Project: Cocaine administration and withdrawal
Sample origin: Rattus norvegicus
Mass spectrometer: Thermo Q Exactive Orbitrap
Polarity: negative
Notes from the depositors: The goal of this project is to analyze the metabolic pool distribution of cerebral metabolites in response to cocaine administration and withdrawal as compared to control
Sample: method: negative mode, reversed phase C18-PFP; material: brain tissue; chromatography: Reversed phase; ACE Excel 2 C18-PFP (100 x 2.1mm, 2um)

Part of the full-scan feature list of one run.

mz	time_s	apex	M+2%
422.3	289	1.1e5	8
313.3	292	2.5e5	4
277.2	292	8.1e4	-
361.3	293	7.3e4	-
190.3	294	6.6e6	1
189.3	294	1.1e6	-
242.2	294	6.0e4	-
188.5	295	2.0e5	-
241.2	296	3.6e5	-
171.1	296	5.0e4	-
422.3	297	7.9e4	9
514.4	299	2.7e5	8
243.2	300	1.8e5	-
241.2	301	2.3e5	-
407.3	301	9.8e5	5
837.6	301	1.8e5	15
815.4	301	1.3e5	-
491.0	301	1.1e5	6
223.2	302	7.1e4	-
279.2	302	5.9e4	-
243.2	303	8.0e5	2
269.2	304	2.4e5	-
221.1	304	1.8e6	-
316.2	304	5.0e4	-
277.2	305	4.7e5	-
255.2	305	1.4e5	-
197.1	305	1.2e5	-
327.3	305	1.1e5	-
249.2	306	2.3e5	-
315.3	307	4.8e4	-
241.2	308	1.9e5	-
659.3	308	1.4e5	-
681.4	308	6.0e4	-
317.2	308	2.9e5	-
635.3	308	8.4e5	7
271.3	308	3.7e5	3
295.2	308	2.9e5	-
657.3	308	2.5e5	-
448.4	309	5.9e4	-
319.3	309	5.3e4	-
223.2	310	2.3e6	-
391.4	310	1.3e5	7
293.2	310	8.3e4	-
247.2	310	1.2e7	2
211.2	310	2.5e5	-
470.6	310	4.9e4	-
199.2	310	1.5e6	1
661.3	310	6.5e5	10
683.3	310	2.4e5	-
330.2	310	1.2e5	-
112.0	311	1.6e5	-
445.3	312	7.8e4	22
397.2	312	6.8e4	-
261.2	313	1.3e5	-
265.2	313	7.9e4	-
225.2	314	9.4e6	2
271.0	314	1.3e5	-
663.2	314	9.2e4	-
237.2	314	8.9e4	-
451.1	314	6.0e4	-
297.2	314	1.0e6	-
474.6	314	3.1e5	-
273.1	314	1.5e5	-
501.0	314	1.2e5	-
286.2	314	9.4e4	-
252.2	314	5.9e4	-
249.2	314	2.1e7	-
498.8	314	9.0e5	-
462.9	314	5.5e5	9
462.2	314	3.1e5	-
438.9	314	3.0e5	-
498.2	314	2.1e5	-
295.9	314	1.1e5	-
333.3	314	7.8e4	-
441.3	314	7.0e4	-
834.1	314	5.6e4	-
213.2	315	3.0e7	1
299.3	315	1.9e6	4
426.9	315	9.2e5	-
258.9	315	3.2e5	-
874.2	315	1.2e5	-
591.4	315	6.3e4	-
435.4	315	5.9e4	-
873.4	315	9.0e4	-
293.2	315	7.7e4	-
385.1	315	5.3e4	-
808.5	315	5.0e4	-
398.9	316	1.8e5	7
275.2	316	9.2e6	-
320.9	316	1.6e5	-
233.2	316	1.4e5	-
871.3	316	9.7e4	-
526.9	316	9.7e4	-
875.3	316	7.2e4	25
887.3	316	4.8e4	-
311.2	317	6.2e5	11
281.3	317	2.8e5	-
263.2	317	1.8e5	-
287.3	317	1.6e5	-
354.9	317	8.2e4	-
542.2	317	7.0e4	-
491.4	317	6.2e4	-
269.3	317	5.5e4	-
928.4	317	5.4e4	-
257.4	317	4.9e4	-
251.2	317	1.6e7	-
239.2	317	3.1e6	3
617.3	317	1.7e6	-
331.3	317	6.0e5	-
296.9	317	2.8e5	-
502.8	317	2.6e5	-
291.2	317	2.2e5	-
490.8	317	1.2e5	-
518.3	317	1.0e5	-
285.0	317	5.7e4	-
254.4	317	6.8e6	-
593.3	317	1.6e6	-
421.2	317	7.6e4	-
646.7	317	7.1e4	-
353.2	317	5.1e4	-
227.2	318	2.3e7	2
482.0	318	4.9e5	-
282.4	318	7.5e4	-
466.9	318	7.1e4	-
273.0	318	2.8e5	-
347.4	318	1.9e5	-
345.4	318	1.1e5	-
338.3	318	7.7e4	-
672.3	318	5.0e4	-
301.2	318	6.7e7	2
602.8	318	7.7e6	11
578.3	318	3.6e6	-
569.3	318	1.5e6	5
504.8	318	1.1e6	-
601.4	318	7.5e5	-
346.6	318	4.1e5	-
529.0	318	3.4e5	-
660.2	318	1.6e5	-
861.5	318	1.2e5	-
610.2	318	9.9e4	-
495.5	318	7.9e4	-
516.4	318	7.3e4	-
893.3	318	6.1e4	-
277.2	319	4.5e7	2
578.9	319	4.2e6	-
554.8	319	3.9e6	-
322.9	319	7.2e5	-
265.3	319	5.3e5	-
481.0	319	3.1e5	-
660.7	319	1.2e5	-
634.2	319	1.1e5	-
581.9	319	9.8e4	-
609.2	319	6.2e4	-
553.0	319	1.6e5	-
325.2	320	2.4e6	-
293.3	320	2.1e5	-
945.3	320	1.3e5	-
289.3	320	1.2e5	-
253.2	320	1.4e8	2
506.9	320	3.9e7	5
619.3	320	1.5e7	7
506.1	320	9.2e6	-
298.9	320	2.0e6	-
397.4	320	1.0e5	-
337.2	320	9.7e4	-
599.2	320	6.2e4	-
595.3	321	7.8e6	7
518.8	321	1.1e5	-
89.0	321	7.9e4	-
613.4	321	7.1e4	-
495.0	321	3.0e6	-
556.9	321	1.3e6	-
494.3	321	8.8e5	-
520.3	321	3.9e5	-
287.0	321	2.4e5	-
497.1	321	1.6e5	-
445.5	321	1.5e5	-
271.4	321	1.1e5	-
646.4	321	9.6e4	-
241.2	321	1.2e7	3
315.3	321	2.4e5	-
545.4	321	2.3e5	-
332.4	321	1.7e5	-
544.2	321	1.3e5	-
544.6	321	1.2e5	-
921.1	321	5.8e4	-
327.2	322	1.2e7	-
349.0	322	4.8e5	-
324.4	322	3.4e5	-
533.3	322	1.6e5	-
725.0	322	5.8e4	-
279.3	322	9.3e7	2
303.2	322	6.9e7	3
558.9	322	2.5e7	7
582.7	322	1.8e7	6
606.7	322	1.3e7	-
558.0	322	4.1e6	-
324.9	322	1.7e6	-
339.2	322	1.6e6	6
581.3	322	1.0e6	-
632.0	322	8.1e5	-
481.4	322	5.2e5	-
580.7	322	5.1e5	-
749.0	322	1.1e5	-
645.5	322	7.0e4	-
605.7	323	1.7e6	-
638.3	323	3.5e5	-
297.4	323	1.4e5	-
922.6	323	5.6e4	-
547.0	323	2.4e6	11
621.4	323	6.9e5	6
632.8	323	6.2e5	-
633.9	323	5.2e5	-
571.0	323	5.0e5	-
291.3	323	2.9e5	-
496.4	323	1.1e5	-
446.5	323	8.5e4	-
889.5	323	7.3e4	-
625.2	323	5.4e4	-
267.3	324	1.4e7	3
313.1	324	1.9e5	-
644.7	324	6.5e4	-
329.3	324	6.0e7	4
608.8	324	3.0e6	-
659.8	324	2.0e6	13
483.4	324	3.9e5	-
375.0	324	3.6e5	-
774.9	324	1.9e5	-
376.0	324	1.8e5	-
478.4	324	1.5e5	-
656.6	324	1.0e5	-
618.5	324	5.5e4	-
658.8	324	1.9e6	-
534.9	324	8.3e5	-
345.4	324	1.6e5	-
317.3	324	1.2e5	-
871.2	324	1.0e5	-
285.4	324	6.1e4	-
522.3	325	3.7e6	5
584.4	325	6.3e5	-
874.6	325	1.2e5	-
333.4	325	1.2e5	-
353.1	325	1.1e5	-
647.6	325	9.2e4	-
808.7	325	5.9e4	-
560.8	325	6.7e6	-
597.3	325	5.3e6	-
300.9	325	1.9e6	-
559.7	325	1.2e6	-
634.9	325	5.4e5	-
426.9	325	9.1e4	-
255.2	326	1.3e8	2
511.0	326	3.7e7	-
305.3	326	3.4e7	2
510.3	326	7.5e6	-
610.7	326	1.6e6	-
513.2	326	1.2e6	-
637.0	326	4.9e5	-
507.8	326	2.0e5	-
638.7	326	1.4e5	-
641.5	326	8.1e4	-
388.4	326	6.1e4	-
664.5	326	5.6e4	-
509.1	326	6.7e5	-
293.4	326	4.6e5	-
340.8	326	1.0e5	-
536.9	326	1.1e7	5
267.3	326	6.1e5	-
549.0	326	2.4e5	-
588.2	326	2.1e5	-
473.4	327	2.0e6	-
586.8	327	1.6e6	-
627.2	327	1.4e5	-
562.1	327	1.8e7	-
728.2	327	1.8e5	-
633.1	327	1.4e5	-
929.6	327	1.4e5	-
877.5	327	9.7e4	-
88.9	327	5.1e4	-
281.3	328	1.7e8	2
562.9	328	8.2e7	6
326.9	328	3.1e6	3
585.5	328	6.6e5	-
927.6	328	1.4e5	-
613.2	328	9.8e5	13
727.3	328	1.9e5	-
314.2	328	1.1e5	-
900.6	328	1.1e5	-
393.8	328	7.1e4	-
902.2	328	5.9e4	-
553.8	328	5.6e4	-
630.7	328	5.1e4	-
640.3	329	1.3e6	8
498.3	329	1.0e6	-
355.3	329	8.1e4	-
551.0	329	3.3e6	6
612.7	329	1.1e6	-
550.3	329	4.4e5	-
611.8	329	3.4e5	-
269.3	329	1.8e7	-
331.3	329	1.5e7	3
539.1	329	3.7e5	7
314.9	329	2.9e5	-
662.9	329	2.8e5	-
538.4	329	2.3e5	-
603.0	329	1.0e5	-
475.3	329	8.1e4	-
601.2	329	7.8e4	-
660.7	329	5.8e4	-
885.0	330	1.2e5	-
249.3	330	7.5e4	-
665.1	330	6.2e4	-
365.0	330	5.6e4	-
667.2	330	5.2e4	-
248.2	330	2.4e5	-
302.4	330	1.3e5	-
253.3	330	1.1e5	-
831.6	330	7.3e4	-
589.4	330	6.0e4	-
450.3	331	8.0e5	5
319.3	331	5.5e5	6
901.2	331	8.0e4	-
576.3	331	7.8e4	-
307.3	331	7.3e6	3
205.2	331	8.5e5	2
576.9	331	4.3e5	-
271.3	331	3.9e5	-
352.9	331	9.8e4	-
339.3	331	9.3e4	-
588.5	331	7.6e4	-
645.7	332	1.2e5	-
476.3	332	3.1e5	-
871.3	332	3.0e5	-
848.4	332	6.0e4	-
870.6	332	4.8e4	-
357.3	332	9.2e5	-
402.4	332	6.2e4	-
859.3	332	5.2e4	-
860.3	332	5.1e4	-
847.4	333	5.2e4	-
808.6	333	7.4e4	-
295.3	333	5.2e6	3
872.3	333	1.5e5	-
887.2	333	9.2e4	-
500.3	334	1.1e6	5
884.7	334	1.1e5	-
886.3	334	7.9e4	-
341.2	334	4.9e4	-
346.4	334	7.8e4	-
885.4	334	7.6e4	-
619.7	334	6.1e4	-
890.3	334	5.0e4	-
644.6	335	1.5e5	-
614.2	335	1.3e5	-
318.6	335	3.6e7	2
317.7	335	7.9e6	-
637.5	335	2.0e6	-
476.3	335	1.6e6	4
316.6	335	1.1e6	-
364.3	335	5.3e5	-
635.6	335	1.8e5	-
363.5	335	1.7e5	-
559.6	335	1.1e5	-
315.5	335	8.8e4	-
897.4	335	8.8e4	-
634.7	335	7.8e4	-
834.4	335	7.3e4	-
954.2	335	5.8e4	-
428.4	335	5.8e4	-
602.2	335	1.7e6	-
333.3	335	3.5e5	-
600.2	335	1.3e5	-
448.6	335	7.5e4	-
578.9	335	5.7e4	-
328.3	336	2.6e5	-
616.0	336	1.6e5	-
719.4	336	6.0e4	-
685.9	336	5.1e4	-
283.3	336	7.7e7	2
566.9	336	1.3e7	8
329.0	336	1.2e6	-
601.8	336	4.8e5	-
615.3	336	2.5e5	15
589.5	336	2.0e5	-
824.5	336	1.2e5	-
367.2	336	1.2e5	-
672.8	336	5.0e4	-
607.0	337	1.3e5	9
629.2	337	9.2e4	-
930.5	337	6.4e4	-
728.8	337	5.8e4	-
863.2	337	7.4e4	-
845.7	337	5.5e4	-
452.3	337	6.1e4	-
345.3	338	2.4e5	-
592.0	338	1.0e5	-
578.0	338	9.5e4	-
834.3	338	5.3e4	-
885.1	338	1.3e5	-
923.4	339	6.1e4	-
